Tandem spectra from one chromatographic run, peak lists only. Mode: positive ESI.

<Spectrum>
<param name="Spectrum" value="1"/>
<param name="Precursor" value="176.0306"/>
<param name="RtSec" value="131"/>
<mass_to_charge>85.105 92.926 97.964 104.926 105.962 115.978 116.985 120.961 122.958 124.984 124.999 130.023 132.009 138.966 139.048 139.964 140.118 140.970 143.000 148.050 156.980 157.973 158.991 166.979 168.981 170.977</mass_to_charge>
<y>2221 1508 3333 952 4604 2856 952 3966 4604 4442 2142 2460 3015 10000 1349 3650 3015 5316 4919 2381 6904 1904 3571 4681 3412 2856</y>
</Spectrum>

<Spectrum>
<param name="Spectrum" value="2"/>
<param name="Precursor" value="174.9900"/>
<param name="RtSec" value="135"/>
<mass_to_charge>72.923 111.054 116.940 120.963 120.979 122.964 125.015 133.011 138.967 139.963 140.973 156.977 157.001 158.981 164.999 174.990</mass_to_charge>
<y>341 1704 2727 1989 2329 3579 3181 2329 10000 2842 2842 2216 2783 2671 2386 5000</y>
</Spectrum>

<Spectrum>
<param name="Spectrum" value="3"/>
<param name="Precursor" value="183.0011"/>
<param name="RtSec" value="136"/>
<mass_to_charge>97.966 97.979 98.969 99.978 101.958 112.964 113.852 113.880 113.972 114.973 115.981 116.984 118.983 121.094 125.042 126.980 130.976 131.961 133.986 138.977 139.008 140.961 142.997 143.897 148.988 149.008 156.989 164.987 168.921 175.003 183.005</mass_to_charge>
<y>3333 3096 3572 2698 3572 3809 714 873 3333 4126 7856 2778 3333 2539 3572 7700 2856 2620 3491 10000 2460 1111 4365 2222 3967 1111 5796 3967 2937 6665 3491</y>
</Spectrum>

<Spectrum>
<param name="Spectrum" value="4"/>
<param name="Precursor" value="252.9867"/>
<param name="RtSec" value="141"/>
<mass_to_charge>88.978 97.074 137.004 139.975 156.984 161.002 165.936 167.056 172.942 183.927 196.942 198.942 199.936 200.939 201.948 214.883 216.957 217.080 218.946 219.940 222.088 233.962 234.974 235.974 236.919 236.964 246.152 249.002 252.984</mass_to_charge>
<y>2878 2408 1937 2042 1990 1727 2566 1885 1047 2356 1832 2251 1885 3298 2146 1937 3770 367 1885 1204 1571 2408 10000 2461 995 1624 1937 1152 1937</y>
</Spectrum>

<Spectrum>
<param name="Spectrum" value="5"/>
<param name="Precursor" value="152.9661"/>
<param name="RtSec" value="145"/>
<mass_to_charge>104.917 112.983 116.942 134.958 152.967</mass_to_charge>
<y>1531 3264 10000 3674 6431</y>
</Spectrum>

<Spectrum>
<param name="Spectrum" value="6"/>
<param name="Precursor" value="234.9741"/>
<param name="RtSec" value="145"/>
<mass_to_charge>101.007 103.040 112.922 122.108 132.962 136.932 138.974 143.966 148.115 149.010 150.978 152.970 156.997 168.984 170.979 172.986 174.988 182.997 195.974 199.127 199.962 200.939 212.959 215.073 216.963 228.915 231.954 234.975</mass_to_charge>
<y>3945 3579 1926 3027 3945 4495 4587 4404 3303 4404 4495 5322 3394 2477 4312 551 6973 2661 4036 1376 5229 4036 4036 5781 4036 3579 3486 10000</y>
</Spectrum>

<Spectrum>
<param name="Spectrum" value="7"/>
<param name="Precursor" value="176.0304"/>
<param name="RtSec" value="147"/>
<mass_to_charge>87.943 101.960 110.018 118.989 120.950 120.967 121.952 125.006 129.968 134.950 136.995 138.966 141.027 152.972 156.974 157.978 158.975</mass_to_charge>
<y>1442 7211 3750 3655 3461 1923 4423 3364 4327 2789 3558 10000 2789 1635 3364 3077 3944</y>
</Spectrum>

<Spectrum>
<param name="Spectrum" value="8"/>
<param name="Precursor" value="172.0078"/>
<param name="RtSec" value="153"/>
<mass_to_charge>92.913 116.942 118.922 118.961 134.955 138.963 143.000 152.967 155.914 156.849 156.975 165.068</mass_to_charge>
<y>3359 10000 3359 3816 2749 2825 2900 2671 1985 840 6108 4734</y>
</Spectrum>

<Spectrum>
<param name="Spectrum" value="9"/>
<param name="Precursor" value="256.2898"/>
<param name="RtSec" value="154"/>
<mass_to_charge>109.112 115.147 116.021 125.108 165.920 165.944 167.087 170.974 177.816 178.169 182.989 183.927 185.922 194.944 198.942 199.933 200.959 203.041 210.939 211.003 216.954 217.967 218.911 219.957 222.961 234.962 235.967 236.965 245.132 252.978</mass_to_charge>
<y>5273 4724 3186 3955 5273 6592 4175 6704 1758 1978 4285 3516 3406 4395 10000 1868 4065 1758 5386 3955 4175 5054 5825 3625 4395 6265 3845 5054 3625 4065</y>
</Spectrum>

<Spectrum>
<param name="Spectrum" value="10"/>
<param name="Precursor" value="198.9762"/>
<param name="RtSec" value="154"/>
<mass_to_charge>118.942 120.961 134.957 138.967 139.968 140.971 144.976 148.001 156.001 156.978 157.992 158.987 159.978 166.987 167.973 169.097 171.125 174.991 175.011</mass_to_charge>
<y>1942 1602 3203 10000 4272 4126 777 2815 1650 4514 1990 2573 1456 1505 1699 1165 2330 1942 1796</y>
</Spectrum>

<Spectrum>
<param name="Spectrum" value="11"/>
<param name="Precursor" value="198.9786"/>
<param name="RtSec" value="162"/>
<mass_to_charge>97.998 107.005 116.944 116.990 119.096 120.964 121.965 138.963 139.964 140.019 140.973 156.975 157.978 158.968 158.989 174.990 175.990 176.986 177.978 182.997 189.067 193.998</mass_to_charge>
<y>1818 1932 1818 1704 1477 1818 1023 10000 2159 417 1591 6401 795 1288 1553 6816 1212 2235 1099 1591 1515 1099</y>
</Spectrum>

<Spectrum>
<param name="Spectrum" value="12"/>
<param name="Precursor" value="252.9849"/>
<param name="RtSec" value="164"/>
<mass_to_charge>97.996 107.098 117.971 131.101 138.078 147.005 149.923 155.971 164.953 174.974 180.937 191.954 196.933 198.948 198.978 199.942 200.948 201.812 214.020 216.960 217.960 218.973 221.928 234.837 234.978 235.976 236.980</mass_to_charge>
<y>2993 2773 2408 2482 2554 2773 2263 730 4307 6206 3284 2700 3796 10000 3213 3140 4307 1022 2700 9634 2190 3503 2482 3213 9561 2408 3577</y>
</Spectrum>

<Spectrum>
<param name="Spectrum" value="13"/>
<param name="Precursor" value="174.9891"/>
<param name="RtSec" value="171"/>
<mass_to_charge>91.008 97.966 103.982 107.000 116.940 120.951 120.969 122.945 128.976 133.942 134.948 138.964 139.961 140.959 142.995 147.025 148.962 152.963 156.954 156.980 158.133 158.981 160.929 174.989</mass_to_charge>
<y>2649 2283 2556 3013 1689 2009 2192 1918 1553 2009 1644 10000 2101 1187 2466 1553 2556 1644 1278 4612 1416 2693 1461 7993</y>
</Spectrum>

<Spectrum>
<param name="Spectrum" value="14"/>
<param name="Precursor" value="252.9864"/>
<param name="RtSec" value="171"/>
<mass_to_charge>115.973 129.141 136.028 138.983 139.034 146.972 146.988 153.966 154.011 167.932 168.945 172.955 172.997 174.990 183.927 184.981 188.028 188.963 192.901 194.927 197.031 198.951 199.934 200.927 200.945 207.943 216.960 217.969 221.949 228.948 232.986 234.970 234.999 235.976 236.968 252.990</mass_to_charge>
<y>2281 2214 2483 1812 3088 2416 2617 2751 2886 1677 1812 2483 2349 2013 2751 3223 3154 3757 2954 3557 2147 5034 3223 2013 2751 1879 7114 2751 2080 2214 2886 10000 3020 2617 2886 2551</y>
</Spectrum>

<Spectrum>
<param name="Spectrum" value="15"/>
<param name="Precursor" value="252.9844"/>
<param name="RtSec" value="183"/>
<mass_to_charge>92.894 124.098 137.042 138.972 140.003 143.048 156.982 165.916 174.998 181.061 186.237 186.946 198.946 199.948 200.942 212.982 214.976 216.963 217.946 218.960 234.974 235.973 236.968 239.955 252.986</mass_to_charge>
<y>4841 4736 5581 2947 5264 4631 1158 3999 3052 4946 1473 3789 6631 2947 2842 3474 4106 9893 4631 3369 10000 2632 3264 4211 5684</y>
</Spectrum>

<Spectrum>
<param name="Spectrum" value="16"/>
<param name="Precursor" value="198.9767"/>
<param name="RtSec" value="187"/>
<mass_to_charge>60.080 87.943 89.940 96.942 98.009 105.087 116.010 116.943 116.987 122.968 124.957 130.948 134.957 134.996 137.980 138.967 139.977 140.972 141.157 143.060 148.072 152.968 156.977 157.991 158.985 160.926 174.989 175.989 176.991 177.999 196.013</mass_to_charge>
<y>2563 3062 3188 2500 2000 1937 2125 2125 2688 2688 2812 2749 2000 2063 3875 9189 2812 7939 3000 1250 875 4875 7061 687 7939 2250 10000 2000 1937 2125 2125</y>
</Spectrum>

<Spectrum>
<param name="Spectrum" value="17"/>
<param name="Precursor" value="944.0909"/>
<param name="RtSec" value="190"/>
<mass_to_charge>133.999 243.971 677.028 752.180 795.913 800.090 802.722 821.628 822.181 940.198 944.088</mass_to_charge>
<y>2957 2000 3044 3130 3652 1392 2869 2957 4260 1305 10000</y>
</Spectrum>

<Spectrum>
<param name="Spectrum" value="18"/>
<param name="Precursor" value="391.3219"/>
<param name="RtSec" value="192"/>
<mass_to_charge>137.077 138.137 149.038 171.000 179.785 277.130 283.009 302.916 304.852 307.262 320.831 332.885 343.212 345.251 350.381 355.410 385.196</mass_to_charge>
<y>4504 2703 10000 4414 4233 1802 4595 2883 3604 2522 2343 2522 3875 3333 3694 3064 2883</y>
</Spectrum>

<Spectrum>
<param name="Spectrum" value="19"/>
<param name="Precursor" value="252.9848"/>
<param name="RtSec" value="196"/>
<mass_to_charge>63.006 104.970 123.150 138.980 140.156 175.003 176.959 183.930 183.951 191.971 198.949 216.963 233.171 234.975 235.976 236.965 241.951 252.981</mass_to_charge>
<y>720 3237 2805 2661 3813 4028 3237 1870 1367 360 8491 10000 3093 4246 3311 2878 2805 3237</y>
</Spectrum>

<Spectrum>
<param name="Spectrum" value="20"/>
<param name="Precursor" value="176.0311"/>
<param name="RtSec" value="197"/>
<mass_to_charge>75.949 93.078 96.948 106.970 107.002 112.016 115.009 122.963 130.138 133.986 134.959 138.964 142.996 144.104 148.959 152.970 156.978 157.971 158.970 160.104 161.106 164.895 167.193</mass_to_charge>
<y>3071 2549 3333 5229 10000 2484 3203 2222 2484 784 2615 8823 2354 2026 3071 2615 5361 3071 2484 2681 1960 2484 2091</y>
</Spectrum>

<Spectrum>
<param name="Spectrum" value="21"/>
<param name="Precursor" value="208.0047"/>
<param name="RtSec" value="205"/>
<mass_to_charge>98.969 104.958 120.962 121.964 122.985 127.968 132.832 138.975 140.970 140.991 146.003 156.994 158.988 162.029 190.963 195.022</mass_to_charge>
<y>4197 3394 10000 3394 4197 536 4285 2947 4553 3125 2856 3840 1428 3215 1608 893</y>
</Spectrum>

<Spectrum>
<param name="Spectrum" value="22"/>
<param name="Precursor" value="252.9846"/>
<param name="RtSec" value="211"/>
<mass_to_charge>101.962 103.087 115.973 125.026 136.974 137.987 148.959 150.978 152.048 165.936 170.974 178.012 189.897 196.963 198.956 199.948 204.955 216.969 217.952 234.974 235.973 236.874 236.968 238.988 248.964</mass_to_charge>
<y>4607 3628 3333 2844 3921 4314 3235 3430 3333 1078 2451 4119 5000 4314 10000 4314 3530 9805 4216 6665 3726 490 3726 2646 4707</y>
</Spectrum>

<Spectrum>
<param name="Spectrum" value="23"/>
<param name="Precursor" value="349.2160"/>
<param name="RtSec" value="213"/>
<mass_to_charge>55.921 97.035 113.072 120.095 156.115 158.113 176.121 180.124 189.143 197.062 197.129 201.086 204.126 208.081 213.037 214.918 215.914 220.895 227.090 234.971 249.134 250.909 254.110 261.960 263.156 270.946 272.925 279.079 282.123 292.950 295.931 308.946 316.939 325.195 330.909 349.219</mass_to_charge>
<y>2211 2106 1473 1526 1895 1947 2632 2527 1842 2578 3579 1526 2368 2632 1632 2316 2053 1632 2053 1316 1578 2000 2053 3052 1473 1790 2316 1210 1895 1947 2316 2211 2947 1158 1790 10000</y>
</Spectrum>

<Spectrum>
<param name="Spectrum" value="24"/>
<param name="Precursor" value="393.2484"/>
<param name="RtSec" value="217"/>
<mass_to_charge>110.087 149.038 170.987 185.127 185.984 187.020 188.971 199.950 202.169 215.154 218.081 226.093 229.026 229.059 240.008 246.930 247.012 253.257 255.009 269.179 287.140 290.879 293.904 299.097 312.908 313.899 318.880 318.912 341.835 351.903 352.945 355.223 356.943 358.249 377.945 393.252</mass_to_charge>
<y>2284 2098 3025 2037 2284 3271 2407 2715 1173 1852 2715 2098 2037 1666 2654 4197 803 2964 3210 2532 988 1790 3210 1605 2037 2098 2161 2098 1666 2532 1975 1173 1543 2222 1790 10000</y>
</Spectrum>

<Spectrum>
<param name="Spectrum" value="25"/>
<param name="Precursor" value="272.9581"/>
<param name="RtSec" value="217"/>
<mass_to_charge>100.965 110.118 120.093 120.960 126.106 133.093 134.960 136.021 138.975 161.045 161.106 168.999 173.943 175.037 175.066 185.138 192.045 198.953 205.160 215.146 216.962 228.966 231.994 234.969 235.014 271.178</mass_to_charge>
<y>2551 3289 2686 2416 2416 2551 3154 2483 2617 2820 3020 3154 3088 2281 2080 3020 2147 5034 2349 1611 10000 2483 4497 2416 3691 1812</y>
</Spectrum>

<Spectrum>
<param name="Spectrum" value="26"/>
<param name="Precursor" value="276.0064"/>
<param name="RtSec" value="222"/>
<mass_to_charge>105.081 108.087 117.943 129.114 134.960 147.097 150.978 152.965 153.002 154.943 155.104 160.117 167.113 173.943 176.155 187.974 194.919 195.929 198.951 200.959 201.083 216.969 218.952 218.987 220.959 234.124 234.976 236.980 248.117 252.988</mass_to_charge>
<y>3147 4443 4260 3147 8149 4075 4907 4260 4075 3240 4536 3333 2314 3796 2964 3704 4536 2222 10000 4075 4443 8428 3057 1852 5093 3147 9722 2222 3057 5186</y>
</Spectrum>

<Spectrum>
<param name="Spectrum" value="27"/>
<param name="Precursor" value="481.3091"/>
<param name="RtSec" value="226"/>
<mass_to_charge>197.196 216.110 248.145 251.161 264.983 277.137 280.794 284.219 312.866 317.240 339.927 351.851 368.826 375.943 377.380 378.692 378.870 387.163 398.878 401.941 406.419 408.871 435.101 463.252 471.661 481.312</mass_to_charge>
<y>2161 1852 2593 1790 2532 2222 1482 2346 2098 2284 2839 2222 1482 679 2284 2346 2964 2037 1914 1049 2654 2532 2284 2469 1790 10000</y>
</Spectrum>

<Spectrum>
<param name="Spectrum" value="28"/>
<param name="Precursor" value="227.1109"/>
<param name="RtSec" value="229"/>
<mass_to_charge>79.020 97.980 98.977 100.967 101.959 105.966 115.952 116.981 118.006 118.983 120.099 120.965 126.975 128.850 128.974 135.951 136.986 137.989 138.975 139.975 143.961 148.967 154.985 156.989 157.983 158.940 160.102 161.996 166.976 175.008 184.989 185.106 185.141 185.943 186.990 207.995</mass_to_charge>
<y>3076 3162 4358 3503 3162 3589 3760 4102 1453 3247 3845 10000 4016 1880 2991 3162 2734 3931 7520 3076 4016 2649 2820 3760 3333 2991 4016 2734 3333 3760 3760 1538 2307 1709 3162 2905</y>
</Spectrum>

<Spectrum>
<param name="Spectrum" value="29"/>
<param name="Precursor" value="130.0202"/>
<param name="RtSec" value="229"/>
<mass_to_charge>116.070 116.942 117.947</mass_to_charge>
<y>9209 9209 10000</y>
</Spectrum>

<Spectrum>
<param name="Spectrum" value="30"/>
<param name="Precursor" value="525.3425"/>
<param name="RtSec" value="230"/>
<mass_to_charge>164.935 169.110 259.161 285.224 318.962 331.916 352.123 411.866 412.925 414.910 417.862 418.290 437.400 439.017 445.051 446.880 456.218 478.986 525.341</mass_to_charge>
<y>2129 1968 522 1887 1124 1486 1245 964 2008 1405 1887 1807 643 1205 1566 803 1526 1526 10000</y>
</Spectrum>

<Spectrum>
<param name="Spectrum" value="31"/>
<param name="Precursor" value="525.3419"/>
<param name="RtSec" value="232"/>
<mass_to_charge>96.051 178.927 217.118 237.026 279.178 300.689 300.738 302.092 302.186 302.355 317.134 354.098 408.738 410.986 413.253 413.298 420.662 429.906 507.240 525.339</mass_to_charge>
<y>2500 3308 5073 3235 1471 1691 1396 2206 1177 2133 2133 2059 3308 2354 2133 2942 2793 441 4119 10000</y>
</Spectrum>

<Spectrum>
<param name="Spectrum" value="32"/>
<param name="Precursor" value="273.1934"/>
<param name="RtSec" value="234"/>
<mass_to_charge>105.077 110.989 150.103 168.002 170.121 179.127 182.112 198.950 199.040 200.948 208.943 212.949 212.999 213.020 213.142 216.965 217.092 219.981 234.969 235.982 250.169 273.191</mass_to_charge>
<y>3853 3689 3853 3442 3279 3032 3606 10000 2050 3689 2458 7212 3853 3936 2869 2131 1558 2952 5737 2295 2705 3196</y>
</Spectrum>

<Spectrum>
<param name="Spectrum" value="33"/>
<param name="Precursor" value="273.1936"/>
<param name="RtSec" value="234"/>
<mass_to_charge>91.059 93.076 97.073 133.105 140.048 144.112 152.963 152.997 155.000 155.040 157.007 158.943 164.126 164.831 164.928 166.974 170.982 176.951 184.134 185.139 185.924 186.140 192.932 198.951 203.109 205.163 216.966 218.961 227.075 234.977 244.957 245.241 252.991 256.203 271.185 273.193</mass_to_charge>
<y>6201 5947 5317 6074 6455 4683 6328 4431 3418 5825 3291 7847 4177 4558 4431 8354 4050 4304 5063 6455 5947 6582 5571 5444 5698 6328 9116 4177 5947 8354 5571 5190 5190 10000 6709 5444</y>
</Spectrum>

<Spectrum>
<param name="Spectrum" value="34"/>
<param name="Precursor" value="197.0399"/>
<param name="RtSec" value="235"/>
<mass_to_charge>97.074 100.944 107.005 116.996 120.966 134.953 135.006 137.936 138.966 140.970 146.981 153.054 156.977 157.974 159.993 160.089 174.995 175.984 176.985</mass_to_charge>
<y>2299 1781 2126 2069 4312 1494 862 1552 9712 2184 2299 1322 10000 2356 3047 1035 4885 1897 2988</y>
</Spectrum>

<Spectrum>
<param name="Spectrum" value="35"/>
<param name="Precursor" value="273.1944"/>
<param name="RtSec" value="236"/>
<mass_to_charge>108.093 111.089 123.091 124.999 147.058 156.098 157.823 158.083 158.938 161.151 168.097 171.120 184.132 185.140 186.150 194.986 195.943 198.142 198.952 200.119 201.908 202.140 203.936 204.923 216.980 218.920 218.975 226.179 229.964 238.180</mass_to_charge>
<y>1783 1135 2217 2217 2108 1783 2217 919 1730 2378 2162 3838 2703 10000 1946 2810 2108 2217 3027 2108 1892 1946 1946 2000 2054 1946 1838 2271 2433 2000</y>
</Spectrum>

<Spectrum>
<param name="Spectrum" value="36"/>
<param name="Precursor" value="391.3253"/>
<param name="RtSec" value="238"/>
<mass_to_charge>97.909 136.951 139.018 145.079 149.036 150.042 151.132 167.049 201.089 207.092 235.900 264.915 268.038 307.231 310.950 317.183 319.897 331.916 344.881 345.984 346.210 354.788 389.297</mass_to_charge>
<y>5054 3547 1398 5161 10000 4194 3118 2366 5054 4946 2688 2473 4731 3333 2688 3872 3333 5161 2581 3118 2366 2151 3010</y>
</Spectrum>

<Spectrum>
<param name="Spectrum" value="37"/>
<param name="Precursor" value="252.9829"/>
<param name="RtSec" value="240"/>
<mass_to_charge>101.958 134.953 134.987 135.129 135.851 165.913 173.970 175.005 175.079 175.947 182.999 184.000 188.927 198.953 199.950 200.954 204.915 205.927 206.110 212.933 216.956 217.200 217.960 224.256 227.015 232.904 232.977 234.969</mass_to_charge>
<y>4036 3684 3333 3071 1666 3245 3245 2808 2720 4299 4036 3245 6055 4648 4299 3860 2280 3071 2720 2544 3508 1053 7280 1140 3245 2018 3157 10000</y>
</Spectrum>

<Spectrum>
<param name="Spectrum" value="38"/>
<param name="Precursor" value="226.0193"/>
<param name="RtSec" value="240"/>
<mass_to_charge>54.048 96.946 100.940 101.961 104.966 112.042 116.988 118.974 120.964 121.113 128.974 138.978 149.916 156.987 157.983 158.996 160.912 161.973 165.960 166.975 175.005 175.050 176.991 184.990 186.984 202.936 204.001 208.003</mass_to_charge>
<y>4580 4580 2803 3831 10000 3457 4207 1121 3738 4673 1495 4111 2617 8130 4485 3179 2898 3831 3926 4299 2710 1028 1028 3364 3364 3552 3271 2803</y>
</Spectrum>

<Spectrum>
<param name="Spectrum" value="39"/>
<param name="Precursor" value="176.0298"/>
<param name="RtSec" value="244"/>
<mass_to_charge>57.925 61.066 76.041 88.995 97.966 107.001 116.942 116.985 133.066 138.966 140.977 152.964 156.977 157.978 158.987</mass_to_charge>
<y>3914 3218 5479 3914 4521 3218 1478 3130 2869 5391 2695 5044 10000 2957 8867</y>
</Spectrum>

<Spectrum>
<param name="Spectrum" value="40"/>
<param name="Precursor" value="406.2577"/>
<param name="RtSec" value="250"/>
<mass_to_charge>120.095 122.075 171.018 177.126 185.179 190.999 246.155 292.194 293.216 295.175 300.921 310.024 310.880 311.003 311.157 327.079 335.910 338.172 339.916 345.913 347.381 347.904 348.859 349.227 351.033 351.130 352.093 357.202 358.942 376.870 380.949 391.011 404.367 406.253</mass_to_charge>
<y>3001 3817 3546 4362 3817 3817 2908 3999 3364 2817 3546 4726 4091 3546 2727 3182 4091 3999 3909 3182 2908 3635 3001 4181 4091 4362 2817 3454 3817 3364 3728 3182 3090 10000</y>
</Spectrum>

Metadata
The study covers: Acropora, Porites
Instrument: maXis
Material: coral or algae tissue disc
Extract: 70% methanol
Setting: Starbuck island
Transect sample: D
Method: maXis qTOF positive mode
Title: Southern Line Islands Coral Interactions metabolome
